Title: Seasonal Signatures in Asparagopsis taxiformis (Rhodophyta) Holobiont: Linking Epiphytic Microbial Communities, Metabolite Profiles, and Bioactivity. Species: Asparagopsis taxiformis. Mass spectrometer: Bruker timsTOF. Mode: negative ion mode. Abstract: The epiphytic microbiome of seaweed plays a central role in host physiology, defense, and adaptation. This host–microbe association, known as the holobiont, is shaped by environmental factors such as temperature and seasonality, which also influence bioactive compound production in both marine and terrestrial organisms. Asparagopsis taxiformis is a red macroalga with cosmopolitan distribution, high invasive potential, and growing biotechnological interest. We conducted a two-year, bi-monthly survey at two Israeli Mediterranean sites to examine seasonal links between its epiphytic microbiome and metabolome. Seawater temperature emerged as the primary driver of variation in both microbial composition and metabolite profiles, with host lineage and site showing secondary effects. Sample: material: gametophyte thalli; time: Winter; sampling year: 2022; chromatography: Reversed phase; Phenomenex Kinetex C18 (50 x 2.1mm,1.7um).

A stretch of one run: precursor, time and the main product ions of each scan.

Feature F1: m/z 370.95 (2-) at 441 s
[
pk 114.93 100
pk 116.92 24
pk 519.04 4
pk 521.03 5
pk 555.01 5
pk 556.02 2
pk 557.01 9
pk 559.00 4
pk 590.99 5
pk 592.98 9
pk 594.98 8
pk 626.97 5
pk 628.96 8
pk 629.96 2
pk 630.96 9
pk 632.96 3
]

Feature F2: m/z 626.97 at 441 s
[
pk 126.91 100
pk 626.97 97
]

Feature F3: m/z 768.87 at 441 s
[
pk 626.96 11
pk 628.96 100
pk 629.96 22
pk 630.96 85
pk 631.96 20
pk 632.93 11
pk 632.96 70
pk 633.97 17
pk 634.95 16
pk 669.93 15
pk 670.93 24
pk 672.93 10
pk 686.91 17
pk 687.93 14
pk 688.92 41
pk 689.92 14
pk 690.91 15
pk 768.87 20
]

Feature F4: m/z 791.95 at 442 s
[
pk 126.91 8
pk 626.96 7
pk 628.96 20
pk 629.96 14
pk 630.93 6
pk 630.96 27
pk 631.96 10
pk 632.94 5
pk 632.96 9
pk 662.94 4
pk 664.94 61
pk 665.94 24
pk 666.94 100
pk 667.94 22
pk 668.93 50
]

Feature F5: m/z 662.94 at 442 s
[
pk 126.90 27
pk 590.99 18
pk 592.98 19
pk 626.96 69
pk 627.97 20
pk 628.97 100
]

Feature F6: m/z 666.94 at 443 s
[
pk 114.93 13
pk 126.90 17
pk 521.03 10
pk 588.97 9
pk 592.98 14
pk 594.98 18
pk 626.97 12
pk 628.96 70
pk 629.94 15
pk 629.97 27
pk 630.96 100
pk 631.96 24
pk 632.96 30
pk 666.90 9
pk 666.93 13
]

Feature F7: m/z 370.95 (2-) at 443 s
[
pk 114.93 100
pk 116.92 27
pk 483.06 3
pk 485.06 3
pk 519.04 5
pk 521.03 4
pk 555.01 5
pk 557.01 7
pk 559.01 4
pk 590.99 5
pk 592.98 13
pk 593.99 3
pk 594.98 8
pk 626.97 5
pk 628.96 10
pk 629.97 3
pk 630.96 7
pk 632.96 3
]

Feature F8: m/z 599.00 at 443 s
[
pk 114.93 9
pk 126.90 7
pk 453.09 16
pk 455.09 7
pk 489.07 7
pk 490.07 10
pk 491.06 14
pk 492.07 8
pk 525.04 16
pk 527.04 17
pk 529.03 10
pk 561.02 21
pk 562.02 10
pk 563.02 40
pk 564.03 13
pk 565.02 19
pk 597.00 14
pk 599.00 100
]

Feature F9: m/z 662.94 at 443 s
[
pk 126.91 27
pk 582.98 12
pk 590.99 19
pk 626.97 100
pk 628.83 13
pk 628.96 82
pk 629.94 11
]

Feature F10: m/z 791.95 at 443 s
[
pk 126.91 24
pk 225.01 7
pk 626.97 11
pk 628.96 45
pk 629.97 15
pk 630.96 57
pk 632.95 8
pk 664.31 7
pk 664.94 53
pk 665.93 21
pk 665.95 24
pk 666.93 100
pk 667.94 35
pk 668.93 47
]

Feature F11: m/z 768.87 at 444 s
[
pk 126.90 15
pk 339.20 14
pk 546.12 9
pk 628.96 53
pk 629.96 31
pk 630.96 100
pk 631.96 12
pk 632.96 41
pk 670.93 21
pk 672.93 20
pk 686.92 8
pk 688.92 38
pk 689.92 9
pk 690.91 30
pk 766.88 10
pk 768.88 16
]

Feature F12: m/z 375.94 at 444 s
[
pk 114.93 65
pk 116.92 100
pk 118.92 12
]

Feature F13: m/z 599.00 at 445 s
[
pk 114.93 7
pk 253.09 5
pk 301.22 22
pk 453.09 8
pk 455.09 7
pk 489.07 21
pk 491.07 24
pk 525.04 24
pk 526.05 7
pk 527.04 31
pk 529.04 7
pk 561.02 16
pk 562.03 5
pk 563.02 65
pk 564.02 11
pk 565.02 27
pk 597.00 25
pk 599.00 100
]

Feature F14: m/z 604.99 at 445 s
[
pk 126.91 81
pk 491.07 22
pk 493.07 20
pk 566.02 25
pk 567.02 61
pk 568.02 36
pk 569.01 41
pk 602.99 100
pk 604.99 53
]

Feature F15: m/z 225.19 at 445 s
[
pk 225.18 100
]

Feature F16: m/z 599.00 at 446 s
[
pk 301.22 40
pk 302.22 12
pk 453.09 12
pk 454.10 12
pk 489.07 20
pk 491.06 36
pk 525.04 21
pk 526.05 10
pk 527.04 21
pk 528.05 13
pk 561.02 24
pk 562.02 12
pk 563.02 63
pk 564.02 15
pk 565.02 33
pk 597.00 25
pk 597.04 9
pk 599.00 100
]

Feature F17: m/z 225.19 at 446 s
[
pk 225.19 100
]

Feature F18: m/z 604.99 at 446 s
[
pk 126.91 100
pk 455.09 11
pk 457.08 14
pk 491.07 12
pk 531.03 12
pk 566.02 15
pk 567.02 22
pk 568.01 13
pk 602.99 49
pk 604.98 26
]

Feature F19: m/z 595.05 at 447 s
[
pk 253.09 35
pk 301.22 100
pk 354.99 19
pk 489.07 24
pk 525.04 35
pk 559.07 32
pk 561.02 80
pk 595.05 51
]

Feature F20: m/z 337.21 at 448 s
[
pk 337.20 100
]

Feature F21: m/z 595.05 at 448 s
[
pk 126.91 33
pk 253.09 38
pk 301.22 100
pk 449.14 17
pk 521.09 19
pk 523.09 21
pk 525.03 22
pk 525.05 21
pk 557.07 24
pk 558.07 18
pk 559.07 32
pk 561.03 31
pk 593.05 24
pk 595.04 75
]

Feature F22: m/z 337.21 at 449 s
[
pk 337.21 100
]

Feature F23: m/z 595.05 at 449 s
[
pk 253.09 31
pk 301.22 99
pk 489.07 28
pk 523.10 25
pk 557.07 16
pk 559.07 27
pk 561.02 18
pk 593.05 31
pk 595.05 100
]

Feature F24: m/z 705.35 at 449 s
[
pk 126.91 55
pk 705.35 100
]

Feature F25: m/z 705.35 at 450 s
[
pk 126.91 46
pk 172.84 16
pk 705.35 100
]

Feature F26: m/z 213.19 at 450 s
[
pk 170.84 70
pk 213.18 100
]

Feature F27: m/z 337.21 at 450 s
[
pk 337.21 100
]

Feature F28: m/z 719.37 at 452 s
[
pk 126.91 33
pk 313.24 17
pk 719.37 100
]

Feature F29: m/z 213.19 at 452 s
[
pk 213.19 100
]

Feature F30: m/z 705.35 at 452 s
[
pk 126.90 26
pk 705.35 100
]

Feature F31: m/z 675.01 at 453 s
[
pk 126.91 9
pk 639.03 12
pk 640.03 7
pk 673.02 14
pk 675.01 100
]

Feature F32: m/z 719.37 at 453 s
[
pk 126.90 26
pk 719.34 17
pk 719.37 100
]

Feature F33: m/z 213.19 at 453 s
[
pk 213.19 100
]

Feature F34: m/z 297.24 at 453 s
[
pk 297.24 100
]

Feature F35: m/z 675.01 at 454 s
[
pk 126.91 51
pk 397.13 14
pk 397.14 16
pk 637.04 15
pk 673.01 28
pk 675.01 100
]

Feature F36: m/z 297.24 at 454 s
[
pk 251.24 19
pk 297.24 100
]

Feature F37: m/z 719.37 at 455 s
[
pk 126.90 15
pk 339.20 26
pk 719.37 100
]

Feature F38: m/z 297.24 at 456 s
[
pk 145.07 9
pk 297.24 100
]

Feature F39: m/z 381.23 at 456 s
[
pk 319.23 12
pk 381.23 100
]

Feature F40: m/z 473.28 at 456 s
[
pk 473.28 100
]

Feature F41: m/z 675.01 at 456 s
[
pk 126.90 47
pk 641.03 22
pk 673.02 25
pk 675.02 100
]

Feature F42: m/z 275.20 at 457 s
[
pk 204.19 100
pk 275.20 76
]

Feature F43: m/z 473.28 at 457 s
[
pk 126.91 17
pk 473.28 100
]

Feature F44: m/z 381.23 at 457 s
[
pk 365.17 45
pk 381.23 100
]

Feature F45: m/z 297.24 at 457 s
[
pk 297.24 100
]

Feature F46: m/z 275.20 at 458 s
[
pk 231.21 88
pk 275.20 100
]

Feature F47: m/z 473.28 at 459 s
[
pk 126.91 32
pk 471.76 27
pk 473.28 100
pk 473.39 17
]

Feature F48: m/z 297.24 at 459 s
[
pk 279.23 13
pk 297.24 100
]

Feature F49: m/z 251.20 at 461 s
[
pk 251.18 26
pk 251.20 100
]

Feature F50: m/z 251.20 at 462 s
[
pk 251.20 100
]

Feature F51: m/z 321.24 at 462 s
[
pk 321.21 100
pk 321.24 32
]

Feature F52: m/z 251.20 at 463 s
[
pk 251.20 100
]

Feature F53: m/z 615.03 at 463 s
[
pk 126.91 64
pk 233.08 18
pk 579.04 39
pk 581.05 21
pk 613.04 32
pk 615.00 18
pk 615.03 100
]

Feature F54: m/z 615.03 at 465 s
[
pk 126.91 89
pk 541.07 31
pk 579.05 57
pk 613.03 50
pk 615.03 100
]

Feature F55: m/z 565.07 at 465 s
[
pk 126.90 44
pk 491.12 32
pk 493.12 44
pk 529.09 88
pk 530.10 24
pk 531.09 25
pk 565.07 100
]

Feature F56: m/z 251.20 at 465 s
[
pk 251.20 100
]

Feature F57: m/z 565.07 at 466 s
[
pk 126.91 33
pk 491.12 19
pk 494.12 17
pk 527.09 35
pk 528.10 20
pk 529.09 100
pk 565.08 19
]

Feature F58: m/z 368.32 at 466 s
[
pk 130.09 100
pk 368.31 24
]

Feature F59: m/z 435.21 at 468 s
[
pk 126.91 100
]

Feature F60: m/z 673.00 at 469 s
[
pk 126.91 18
pk 172.82 9
pk 316.58 9
pk 635.02 13
pk 637.00 9
pk 639.01 8
pk 670.99 28
pk 673.00 100
]
